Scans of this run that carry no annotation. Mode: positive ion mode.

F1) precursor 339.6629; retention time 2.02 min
322.112  34 / 305.105  15 / 304.103  31 / 277.082  12 / 235.082  100 / 218.051  19 / 217.071  16 / 207.085  14 / 193.071  23 / 191.062  11 / 190.060  24 / 181.071  17 / 180.076  33 / 174.062  12 / 158.043  11 / 147.076  14 / 137.073  11 / 134.070  12 / 130.050  15 / 120.079  16 / 110.072  13 / 108.053  12

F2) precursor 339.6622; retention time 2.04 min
322.113  27 / 305.096  9 / 304.105  11 / 295.121  9 / 294.116  10 / 249.100  10 / 236.088  19 / 235.082  100 / 218.056  13 / 217.073  10 / 215.093  11 / 208.069  9 / 207.087  12 / 190.060  29 / 189.075  12 / 180.076  49 / 146.062  9 / 134.071  18 / 130.083  11 / 111.074  9 / 110.071  19 / 86.094  9

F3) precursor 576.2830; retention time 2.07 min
576.283  17 / 430.215  13 / 429.213  14 / 428.215  100 / 341.185  15 / 331.160  76 / 330.169  12 / 313.144  13 / 245.127  52 / 234.106  20 / 227.100  22 / 226.117  44 / 218.136  21 / 217.133  85 / 216.096  18 / 203.103  14 / 198.123  21 / 195.111  16 / 187.107  24 / 120.080  33 / 115.089  19 / 110.072  13

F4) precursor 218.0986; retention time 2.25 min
189.045  58 / 172.034  17 / 171.031  21 / 161.016  15 / 153.021  31 / 146.998  15 / 143.037  15 / 143.000  26 / 133.107  12 / 133.080  13 / 128.986  25 / 128.052  18 / 124.992  29 / 120.077  18 / 114.052  12 / 110.975  100 / 110.102  11 / 109.034  22 / 107.017  21 / 96.083  12 / 92.050  13 / 84.079  14

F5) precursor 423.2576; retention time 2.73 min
351.173  5 / 350.172  5 / 256.131  8 / 253.118  13 / 229.152  6 / 214.126  14 / 213.123  100 / 211.142  11 / 185.092  6 / 183.148  39 / 181.097  5 / 175.088  5 / 169.096  5 / 166.086  6 / 166.062  11 / 157.096  9 / 156.075  6 / 141.103  10 / 120.079  9 / 116.071  22 / 110.071  5 / 84.044  6

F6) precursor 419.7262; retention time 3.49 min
399.202  15 / 365.216  13 / 338.225  9 / 337.223  37 / 302.150  10 / 285.197  8 / 252.134  31 / 245.127  39 / 240.171  27 / 231.116  9 / 230.114  96 / 218.136  9 / 217.133  58 / 213.087  31 / 184.152  7 / 183.149  53 / 156.083  11 / 155.081  100 / 138.128  10 / 133.060  13 / 127.086  25 / 120.080  16

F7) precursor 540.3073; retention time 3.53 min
537.299  10 / 425.272  10 / 409.243  9 / 391.230  8 / 326.210  7 / 308.196  13 / 230.112  8 / 229.154  7 / 216.141  9 / 215.139  100 / 211.143  13 / 200.139  51 / 197.129  6 / 195.115  11 / 187.108  8 / 183.148  14 / 183.112  13 / 169.133  8 / 167.118  7 / 155.117  13 / 141.103  10 / 86.097  6

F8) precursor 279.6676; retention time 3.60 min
263.140  10 / 205.077  6 / 200.141  7 / 199.144  12 / 183.116  10 / 182.118  18 / 180.100  7 / 172.149  6 / 171.149  17 / 169.132  14 / 167.122  7 / 166.087  11 / 151.123  6 / 149.063  8 / 129.102  6 / 121.084  10 / 120.081  100 / 105.069  6 / 103.053  12 / 93.072  8 / 91.056  16 / 86.099  12

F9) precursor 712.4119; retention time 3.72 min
712.413  100 / 695.381  3 / 600.332  3 / 599.327  7 / 515.286  3 / 514.287  8 / 467.236  3 / 440.245  4 / 439.243  11 / 397.209  6 / 369.214  4 / 360.189  3 / 328.172  3 / 320.169  4 / 284.123  14 / 256.130  2 / 245.126  3 / 229.154  12 / 223.117  6 / 183.125  5 / 155.082  4 / 141.103  4

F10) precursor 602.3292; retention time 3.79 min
489.276  12 / 487.269  21 / 374.184  13 / 346.187  29 / 345.190  14 / 326.206  23 / 279.144  28 / 277.127  41 / 263.137  11 / 249.134  46 / 230.158  16 / 229.155  100 / 227.106  11 / 226.120  32 / 217.134  60 / 211.143  45 / 183.149  38 / 166.060  48 / 164.081  10 / 164.045  18 / 116.069  11 / 110.072  11

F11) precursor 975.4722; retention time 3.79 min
975.473  100 / 861.415  14 / 860.411  32 / 699.384  10 / 652.283  8 / 651.282  36 / 650.275  77 / 623.287  10 / 622.283  33 / 600.347  33 / 510.195  9 / 509.200  33 / 439.288  10 / 374.181  8 / 327.210  10 / 326.206  33 / 275.150  17 / 247.153  17 / 229.154  17 / 211.141  22 / 183.147  10 / 134.070  13

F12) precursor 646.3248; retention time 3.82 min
514.233  5 / 486.234  5 / 473.270  7 / 417.175  14 / 390.182  8 / 389.181  20 / 371.168  9 / 360.191  6 / 271.109  4 / 270.107  23 / 263.137  6 / 252.098  7 / 245.130  7 / 242.112  5 / 230.156  16 / 229.154  100 / 224.101  9 / 218.135  7 / 217.133  39 / 183.148  5 / 173.056  6 / 155.082  5

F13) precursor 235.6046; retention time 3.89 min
213.063  11 / 212.078  4 / 195.055  4 / 186.075  6 / 185.071  58 / 177.058  2 / 169.072  3 / 168.063  16 / 167.060  100 / 162.103  3 / 147.097  2 / 141.052  8 / 140.050  38 / 132.844  2 / 130.050  4 / 120.079  3 / 112.076  3 / 105.041  2 / 84.080  8 / 84.046  4 / 82.063  2 / 77.038  2

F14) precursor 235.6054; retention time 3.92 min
217.112  6 / 213.065  9 / 212.087  6 / 195.057  7 / 188.074  5 / 186.073  9 / 185.072  29 / 178.136  4 / 168.066  12 / 167.059  100 / 158.061  5 / 141.052  9 / 140.049  48 / 134.061  4 / 130.068  4 / 110.075  9 / 109.041  5 / 105.031  4 / 102.058  5 / 96.087  5 / 84.081  14 / 84.043  5

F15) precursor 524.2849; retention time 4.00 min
524.278  22 / 411.200  28 / 396.228  18 / 395.227  45 / 376.186  12 / 311.159  27 / 310.153  69 / 283.162  14 / 282.160  70 / 266.128  22 / 252.152  11 / 229.154  22 / 226.145  15 / 225.137  36 / 215.138  100 / 197.069  12 / 181.097  42 / 169.131  14 / 169.076  52 / 155.060  16 / 130.066  25 / 116.069  17

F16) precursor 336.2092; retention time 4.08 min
296.194  5 / 294.182  5 / 279.167  6 / 218.138  4 / 217.133  41 / 199.145  25 / 197.129  9 / 195.113  18 / 182.116  10 / 180.101  5 / 171.149  43 / 169.134  9 / 167.118  17 / 135.105  7 / 132.102  7 / 126.054  22 / 121.084  10 / 120.081  100 / 110.072  4 / 103.055  9 / 98.060  23 / 86.096  8

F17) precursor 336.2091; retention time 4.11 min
296.199  6 / 294.182  6 / 279.167  8 / 245.126  11 / 217.133  28 / 199.145  32 / 197.128  11 / 195.113  18 / 182.116  16 / 180.101  6 / 172.153  6 / 171.148  41 / 169.133  8 / 167.116  16 / 132.046  7 / 130.065  14 / 126.054  21 / 121.084  14 / 120.080  100 / 103.054  10 / 98.060  21 / 86.096  8

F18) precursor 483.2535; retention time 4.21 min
374.211  19 / 310.117  15 / 273.159  12 / 253.093  13 / 245.164  19 / 229.158  20 / 229.131  20 / 227.085  23 / 224.119  14 / 215.137  30 / 200.093  26 / 199.089  100 / 188.143  29 / 183.148  15 / 181.106  15 / 159.094  24 / 132.083  13 / 130.065  13 / 129.103  16 / 115.087  13 / 110.071  36 / 86.099  16

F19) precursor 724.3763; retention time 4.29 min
724.377  97 / 715.861  26 / 568.295  25 / 361.194  24 / 360.184  37 / 356.129  56 / 330.204  25 / 268.161  29 / 263.135  33 / 261.123  28 / 260.153  33 / 245.129  47 / 244.130  48 / 230.109  41 / 229.155  100 / 217.130  34 / 215.133  36 / 213.116  26 / 199.089  63 / 136.076  35 / 116.068  37 / 110.070  53

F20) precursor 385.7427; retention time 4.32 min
324.188  11 / 298.211  23 / 296.194  24 / 280.198  16 / 279.167  15 / 273.190  10 / 245.127  20 / 217.132  19 / 200.146  27 / 199.144  75 / 197.128  36 / 195.111  22 / 184.136  10 / 172.151  13 / 171.149  70 / 169.135  28 / 167.118  17 / 132.102  14 / 126.055  16 / 121.084  21 / 120.081  100 / 98.058  20

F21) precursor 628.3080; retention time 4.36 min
625.037  16 / 494.305  14 / 400.165  23 / 399.167  19 / 356.163  13 / 326.208  36 / 304.113  16 / 303.108  37 / 302.123  35 / 276.118  27 / 275.114  56 / 274.129  63 / 235.111  13 / 229.154  31 / 223.104  14 / 213.122  18 / 212.142  13 / 211.143  81 / 183.149  100 / 116.071  19 / 110.071  15 / 84.047  15

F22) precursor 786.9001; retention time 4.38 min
786.894  27 / 778.402  9 / 750.363  11 / 552.246  13 / 423.206  17 / 398.212  10 / 396.212  14 / 395.207  100 / 384.228  9 / 356.130  10 / 327.147  10 / 326.206  10 / 299.173  10 / 284.183  10 / 282.131  17 / 230.111  10 / 229.155  25 / 226.119  9 / 211.145  10 / 198.124  10 / 148.061  11 / 116.071  10

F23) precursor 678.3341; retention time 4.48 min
563.261  6 / 451.178  6 / 450.188  7 / 354.137  8 / 353.135  47 / 327.209  6 / 326.206  26 / 326.141  18 / 325.208  7 / 325.139  100 / 259.065  6 / 258.060  23 / 244.130  8 / 240.050  8 / 233.126  7 / 229.153  21 / 212.149  7 / 211.144  49 / 199.088  6 / 184.151  7 / 183.149  58 / 116.070  15

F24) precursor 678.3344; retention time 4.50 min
563.267  7 / 451.197  8 / 450.185  15 / 355.136  6 / 354.135  17 / 353.134  51 / 327.211  7 / 326.207  24 / 326.143  29 / 325.139  100 / 258.060  27 / 240.051  5 / 230.111  4 / 229.155  12 / 226.121  5 / 213.124  6 / 213.083  4 / 212.150  8 / 211.144  48 / 184.153  8 / 183.148  56 / 116.070  15

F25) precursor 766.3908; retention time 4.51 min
766.389  72 / 748.390  18 / 670.351  27 / 669.337  48 / 619.314  17 / 538.242  25 / 404.183  23 / 403.183  26 / 384.166  37 / 376.183  21 / 360.186  19 / 357.179  27 / 356.172  100 / 326.206  33 / 263.139  16 / 259.124  62 / 246.127  23 / 244.126  17 / 230.115  20 / 229.152  22 / 218.134  17 / 211.141  30

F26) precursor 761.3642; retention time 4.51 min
761.364  13 / 647.318  9 / 646.294  15 / 500.243  9 / 403.181  29 / 402.178  100 / 375.188  11 / 374.184  41 / 361.195  11 / 360.192  54 / 326.204  9 / 275.117  21 / 263.139  20 / 245.128  65 / 229.155  17 / 227.083  8 / 217.133  60 / 212.126  17 / 211.122  14 / 169.076  18 / 155.060  19 / 116.070  13

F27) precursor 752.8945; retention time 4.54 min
752.890  23 / 744.371  8 / 743.868  9 / 741.861  7 / 619.240  7 / 483.226  12 / 360.189  8 / 355.188  7 / 354.185  23 / 329.181  7 / 328.188  14 / 327.193  30 / 326.189  100 / 284.178  11 / 243.141  7 / 241.104  7 / 230.116  7 / 229.156  20 / 228.129  7 / 217.133  7 / 181.101  8 / 110.070  12

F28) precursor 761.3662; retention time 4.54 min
731.879  14 / 622.306  14 / 403.184  23 / 402.179  100 / 375.190  23 / 374.185  84 / 372.170  14 / 361.191  14 / 360.192  46 / 326.198  18 / 275.118  30 / 263.135  29 / 245.127  67 / 229.154  17 / 218.138  17 / 217.133  59 / 211.127  13 / 199.086  16 / 169.075  24 / 155.058  13 / 129.107  13 / 116.069  24

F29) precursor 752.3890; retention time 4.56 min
752.392  32 / 750.846  16 / 750.359  17 / 657.750  15 / 622.020  17 / 553.779  14 / 498.202  16 / 354.184  18 / 328.188  17 / 327.191  18 / 326.190  100 / 263.137  15 / 244.132  18 / 229.155  25 / 213.107  21 / 211.144  18 / 199.066  16 / 195.111  25 / 130.087  19 / 129.103  15 / 116.070  16 / 110.071  18

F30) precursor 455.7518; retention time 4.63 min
391.172  12 / 370.182  12 / 353.160  27 / 335.142  18 / 326.159  11 / 325.158  24 / 309.215  19 / 307.153  13 / 272.123  14 / 271.140  16 / 266.122  17 / 255.094  33 / 252.195  29 / 242.212  12 / 225.098  26 / 224.203  11 / 197.102  21 / 179.091  13 / 161.091  12 / 155.090  22 / 144.067  15 / 110.071  100

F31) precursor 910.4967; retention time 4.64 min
910.497  100 / 894.489  5 / 893.475  4 / 751.419  4 / 750.409  13 / 732.415  4 / 641.301  8 / 639.380  5 / 623.349  6 / 622.356  10 / 604.337  6 / 584.279  4 / 513.242  5 / 485.304  4 / 426.208  11 / 398.266  4 / 391.172  4 / 309.214  4 / 266.123  9 / 225.098  6 / 197.103  6 / 110.071  14

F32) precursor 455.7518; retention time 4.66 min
426.204  14 / 391.169  24 / 353.155  23 / 335.149  21 / 325.163  26 / 309.217  18 / 278.121  14 / 272.121  14 / 271.140  16 / 266.119  20 / 252.197  38 / 242.211  28 / 225.097  36 / 221.108  17 / 207.089  18 / 197.101  25 / 179.093  15 / 155.093  16 / 150.069  24 / 144.064  34 / 111.072  14 / 110.070  100

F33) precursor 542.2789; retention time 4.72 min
466.231  30 / 448.225  42 / 390.176  29 / 365.224  33 / 337.219  78 / 312.153  85 / 289.125  33 / 267.143  29 / 266.129  89 / 261.125  44 / 252.134  35 / 245.127  39 / 233.133  40 / 217.133  60 / 214.090  36 / 213.089  100 / 183.149  72 / 173.128  31 / 155.083  45 / 136.074  87 / 120.083  34 / 116.072  52

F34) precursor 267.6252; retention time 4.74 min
263.164  11 / 252.166  11 / 243.083  13 / 224.079  13 / 223.152  15 / 213.060  15 / 209.107  20 / 186.073  29 / 185.071  49 / 169.075  10 / 168.063  14 / 167.059  100 / 161.983  11 / 140.050  28 / 137.055  10 / 132.043  10 / 121.066  15 / 116.073  10 / 111.075  23 / 110.975  12 / 110.072  49 / 95.063  23

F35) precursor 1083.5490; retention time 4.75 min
1083.543  100 / 1067.513  18 / 1056.574  20 / 873.406  18 / 719.347  16 / 678.263  17 / 676.364  14 / 634.734  14 / 609.367  21 / 609.316  15 / 594.312  14 / 577.287  14 / 525.565  13 / 447.724  14 / 365.225  30 / 337.223  14 / 326.209  16 / 314.171  14 / 255.119  14 / 245.121  17 / 229.143  18 / 136.080  17

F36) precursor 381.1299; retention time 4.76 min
381.128  100 / 319.054  16 / 313.945  11 / 313.206  11 / 312.173  12 / 238.141  12 / 181.082  11 / 180.118  14 / 176.122  14 / 168.071  12 / 166.069  11 / 162.062  11 / 156.083  19 / 155.029  11 / 154.174  11 / 143.070  11 / 130.066  12 / 125.097  11 / 120.082  12 / 111.097  13 / 110.069  31 / 84.051  14

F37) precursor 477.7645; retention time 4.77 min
370.182  19 / 335.149  100 / 325.159  24 / 296.221  23 / 271.140  36 / 269.075  18 / 268.224  29 / 268.069  27 / 255.097  20 / 254.112  16 / 250.059  16 / 240.075  26 / 229.153  16 / 225.101  21 / 222.067  21 / 209.112  19 / 197.102  25 / 179.091  23 / 177.162  23 / 155.087  17 / 144.063  26 / 110.071  56

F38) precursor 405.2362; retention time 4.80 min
392.263  6 / 352.196  8 / 324.205  11 / 294.182  7 / 293.181  6 / 254.121  6 / 244.127  7 / 243.147  16 / 239.174  9 / 229.132  9 / 227.101  8 / 223.143  13 / 215.123  17 / 214.120  100 / 211.180  10 / 211.122  7 / 195.151  10 / 169.077  7 / 167.078  6 / 147.074  10 / 130.063  20 / 112.115  9

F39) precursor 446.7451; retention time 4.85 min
436.191  28 / 352.160  21 / 335.147  36 / 323.226  23 / 309.195  21 / 308.145  24 / 307.148  30 / 295.237  31 / 266.211  62 / 257.121  40 / 256.227  29 / 240.096  40 / 238.219  37 / 222.089  21 / 207.086  22 / 203.092  21 / 198.085  36 / 193.110  57 / 190.059  25 / 179.091  45 / 122.071  42 / 110.072  100

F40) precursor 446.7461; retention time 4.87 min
377.158  16 / 335.142  32 / 325.160  17 / 307.149  17 / 305.114  16 / 295.237  18 / 286.682  18 / 266.212  22 / 257.121  34 / 256.227  18 / 241.083  25 / 240.098  17 / 225.097  28 / 212.107  15 / 207.085  21 / 198.088  17 / 197.103  21 / 179.094  49 / 150.066  17 / 141.066  16 / 113.068  20 / 110.072  100

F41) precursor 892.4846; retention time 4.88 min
892.488  100 / 876.472  7 / 875.469  6 / 874.461  6 / 764.419  9 / 653.394  7 / 618.360  7 / 610.378  7 / 609.270  22 / 482.212  7 / 481.212  14 / 464.190  10 / 436.199  8 / 427.677  5 / 412.192  5 / 398.202  6 / 394.182  9 / 323.228  5 / 266.126  7 / 258.108  5 / 229.157  6 / 110.070  12

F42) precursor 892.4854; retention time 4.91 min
892.481  100 / 875.471  9 / 864.488  5 / 636.365  6 / 619.355  5 / 610.276  7 / 609.275  23 / 600.352  9 / 552.258  7 / 481.741  7 / 481.216  16 / 464.179  6 / 463.206  5 / 412.193  6 / 394.183  7 / 377.159  6 / 257.140  6 / 229.160  6 / 225.105  6 / 207.085  7 / 179.094  6 / 110.070  17

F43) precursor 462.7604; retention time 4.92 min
426.204  15 / 391.174  15 / 370.182  18 / 353.155  28 / 325.161  32 / 307.150  17 / 295.237  22 / 272.122  20 / 271.138  20 / 266.211  46 / 266.125  26 / 256.224  24 / 255.096  27 / 225.097  40 / 221.105  18 / 197.101  22 / 179.090  18 / 155.092  18 / 144.066  47 / 113.069  15 / 110.072  100 / 101.073  16

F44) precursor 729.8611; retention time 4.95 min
729.865  25 / 721.852  4 / 721.352  6 / 666.297  5 / 552.256  4 / 439.167  8 / 438.170  15 / 310.130  11 / 309.125  38 / 283.132  6 / 282.134  19 / 281.131  100 / 253.094  10 / 225.070  5 / 214.054  7 / 213.069  4 / 198.127  6 / 196.044  4 / 130.064  4 / 110.072  12 / 102.056  4 / 86.096  5

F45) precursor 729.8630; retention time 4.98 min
729.859  29 / 666.296  4 / 454.732  4 / 439.174  7 / 438.171  14 / 437.227  4 / 367.134  4 / 324.141  5 / 310.128  8 / 309.125  35 / 283.130  5 / 282.135  17 / 281.131  100 / 253.094  7 / 225.066  8 / 214.055  12 / 213.070  7 / 198.123  5 / 196.043  6 / 129.104  4 / 110.072  8 / 102.056  4

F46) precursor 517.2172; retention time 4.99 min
411.146  5 / 376.898  6 / 375.161  26 / 374.160  100 / 356.124  8 / 329.168  5 / 318.091  7 / 308.089  7 / 307.083  8 / 299.152  5 / 289.070  15 / 275.111  12 / 269.154  6 / 261.075  21 / 258.103  5 / 257.105  14 / 231.121  6 / 229.110  8 / 164.045  7 / 156.077  5 / 123.100  6 / 116.069  14

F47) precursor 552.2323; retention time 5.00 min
406.067  6 / 370.064  6 / 349.027  5 / 337.178  5 / 309.090  5 / 309.014  18 / 292.110  6 / 292.030  5 / 275.111  6 / 264.112  7 / 258.213  13 / 257.210  100 / 234.977  11 / 217.123  6 / 198.050  6 / 164.108  5 / 161.034  5 / 157.078  6 / 146.851  5 / 120.082  7 / 102.059  5 / 98.983  6

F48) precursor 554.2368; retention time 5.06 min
439.185  8 / 337.672  9 / 325.213  13 / 324.127  18 / 318.147  9 / 314.231  8 / 306.118  9 / 293.109  20 / 292.106  68 / 265.117  42 / 264.113  100 / 257.211  36 / 241.131  8 / 234.969  9 / 233.116  8 / 229.156  9 / 213.067  10 / 195.050  11 / 185.073  9 / 167.060  10 / 155.010  9 / 130.053  16

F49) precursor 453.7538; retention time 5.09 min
447.162  26 / 436.199  24 / 335.145  36 / 307.146  23 / 281.227  28 / 281.141  22 / 280.225  50 / 280.144  80 / 278.120  20 / 270.242  19 / 260.116  24 / 258.109  21 / 257.124  31 / 240.099  25 / 221.102  19 / 207.087  30 / 198.088  30 / 179.092  48 / 135.059  23 / 111.077  26 / 110.072  100 / 101.071  18

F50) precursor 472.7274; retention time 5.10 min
463.735  67 / 441.199  50 / 420.196  43 / 363.685  50 / 335.666  62 / 335.143  41 / 322.164  52 / 321.676  57 / 313.159  49 / 312.659  42 / 291.149  52 / 280.225  85 / 280.141  100 / 278.123  66 / 255.090  41 / 225.102  60 / 191.103  43 / 162.065  59 / 144.064  59 / 129.065  41 / 110.071  88 / 84.047  68

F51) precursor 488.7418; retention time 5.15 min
488.744  100 / 480.236  38 / 479.735  61 / 467.236  41 / 466.730  62 / 457.722  43 / 451.724  35 / 449.210  57 / 448.712  34 / 443.225  30 / 442.721  50 / 366.204  33 / 340.132  28 / 321.168  29 / 300.160  32 / 271.143  43 / 267.092  33 / 233.076  35 / 224.071  57 / 199.089  28 / 121.042  33 / 110.070  60

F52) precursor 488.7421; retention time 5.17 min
488.748  77 / 479.738  32 / 472.238  34 / 471.224  30 / 470.719  34 / 466.724  30 / 458.726  31 / 458.226  32 / 457.724  100 / 452.223  37 / 449.213  33 / 448.717  29 / 443.223  33 / 442.717  68 / 438.231  32 / 366.199  29 / 325.117  47 / 306.664  35 / 271.140  34 / 266.121  28 / 227.087  34 / 110.069  65

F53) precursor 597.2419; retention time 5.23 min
554.647  8 / 542.987  8 / 531.831  8 / 510.720  7 / 401.068  13 / 345.231  8 / 290.996  10 / 272.229  25 / 271.226  100 / 258.151  9 / 241.106  8 / 231.059  8 / 214.092  8 / 211.147  11 / 207.124  7 / 188.164  8 / 173.092  8 / 173.020  9 / 169.067  8 / 155.121  12 / 143.120  8 / 98.985  10

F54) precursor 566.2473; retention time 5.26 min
566.245  7 / 505.182  4 / 487.178  6 / 327.025  7 / 310.021  5 / 309.013  11 / 291.002  9 / 278.021  4 / 273.233  6 / 272.226  31 / 271.225  100 / 234.977  19 / 229.150  5 / 211.035  4 / 173.021  4 / 155.009  24 / 154.110  4 / 142.026  5 / 129.103  5 / 109.100  6 / 98.985  6 / 79.059  4

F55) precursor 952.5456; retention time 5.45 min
952.541  100 / 803.439  14 / 792.456  16 / 720.289  14 / 718.321  15 / 715.660  13 / 678.217  15 / 664.404  19 / 644.018  29 / 641.299  13 / 622.049  14 / 540.970  15 / 536.660  13 / 482.126  16 / 426.208  17 / 367.118  24 / 327.173  16 / 262.140  13 / 255.091  13 / 187.113  13 / 186.084  14 / 130.096  14

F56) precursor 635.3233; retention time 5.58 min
635.322  100 / 622.032  11 / 517.770  10 / 496.703  11 / 464.218  10 / 358.188  17 / 347.102  10 / 326.146  10 / 325.201  10 / 321.945  10 / 310.910  10 / 294.205  12 / 293.932  11 / 272.238  10 / 253.209  10 / 245.142  13 / 242.176  10 / 195.002  12 / 165.028  10 / 157.180  12 / 155.118  10 / 96.042  11

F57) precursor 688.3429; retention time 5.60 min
616.256  9 / 602.016  14 / 573.288  12 / 541.016  10 / 460.196  23 / 363.147  51 / 362.937  10 / 337.150  13 / 336.154  28 / 335.150  100 / 326.212  17 / 318.129  9 / 276.964  9 / 268.068  46 / 250.057  12 / 230.162  13 / 229.154  21 / 212.167  9 / 212.145  12 / 211.144  66 / 184.153  19 / 183.148  80

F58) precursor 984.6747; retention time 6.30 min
669.434  6 / 641.322  4 / 628.401  6 / 626.407  6 / 625.407  17 / 624.403  3 / 600.394  5 / 599.394  7 / 583.383  8 / 582.386  30 / 581.500  5 / 581.380  100 / 564.421  4 / 537.414  4 / 512.311  6 / 385.207  4 / 360.210  5 / 357.156  4 / 346.195  4 / 338.220  5 / 328.180  11 / 310.170  6

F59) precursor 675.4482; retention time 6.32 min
660.429  4 / 588.388  6 / 453.725  4 / 434.215  4 / 361.213  13 / 360.210  100 / 357.237  4 / 349.012  4 / 338.236  7 / 320.250  4 / 317.192  4 / 316.182  32 / 298.179  4 / 290.118  4 / 285.189  3 / 276.211  4 / 264.129  3 / 191.937  4 / 183.145  4 / 130.111  4 / 129.104  6 / 71.088  4

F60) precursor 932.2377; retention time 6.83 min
707.695  5 / 689.617  5 / 657.036  5 / 645.158  7 / 645.007  19 / 644.013  65 / 641.402  6 / 622.011  8 / 582.981  5 / 582.232  6 / 542.228  5 / 510.662  5 / 412.179  6 / 356.197  5 / 315.185  5 / 312.220  26 / 311.218  100 / 289.174  6 / 285.834  5 / 282.937  5 / 158.960  5 / 79.004  7

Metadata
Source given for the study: environmental samples
Acquired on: maXis
Study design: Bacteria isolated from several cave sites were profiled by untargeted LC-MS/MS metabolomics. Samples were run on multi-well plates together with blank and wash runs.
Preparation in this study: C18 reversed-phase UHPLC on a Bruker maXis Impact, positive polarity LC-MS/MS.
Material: bacterial isolate
Setting: cave
Dataset: Cave Bacteria Metabolic Profiling
